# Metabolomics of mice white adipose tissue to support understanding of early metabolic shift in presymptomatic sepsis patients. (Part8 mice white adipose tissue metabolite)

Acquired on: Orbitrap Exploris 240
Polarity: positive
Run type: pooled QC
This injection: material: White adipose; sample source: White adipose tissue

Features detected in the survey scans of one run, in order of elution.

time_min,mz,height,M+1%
7.21,101.096,7.5e4,-
7.22,233.115,3.1e5,-
7.22,315.168,2.7e5,-
7.22,665.420,2.5e5,-
7.22,145.101,2.0e5,-
7.22,825.712,8.7e4,-
7.23,121.049,4.3e5,-
7.23,101.060,3.3e5,-
7.23,235.154,1.7e5,-
7.23,970.002,1.6e5,-
7.23,131.107,1.5e5,-
7.23,181.122,1.3e5,-
7.23,205.988,1.1e5,-
7.23,295.211,1.0e5,-
7.23,83.085,7.3e4,-
7.24,127.015,5.0e5,-
7.24,98.984,2.6e5,-
7.24,75.044,1.3e5,-
7.24,263.889,9.8e4,-
7.24,225.148,8.7e4,-
7.24,215.093,8.1e4,-
7.24,257.211,7.6e4,-
7.26,791.921,4.9e5,-
7.26,791.670,4.5e5,52
7.26,382.837,1.1e5,-
7.27,163.060,9.0e5,-
7.27,613.429,7.2e5,-
7.27,179.107,7.1e5,-
7.27,189.037,5.1e5,-
7.27,791.422,3.0e5,-
7.27,149.045,2.5e5,-
7.28,189.112,7.2e5,-
7.28,88.022,7.0e5,-
7.28,151.112,6.8e5,-
7.28,171.102,6.0e5,-
7.28,651.871,5.1e5,-
7.28,133.101,4.5e5,-
7.28,202.144,4.2e5,-
7.28,93.070,3.5e5,-
7.28,223.130,3.4e5,-
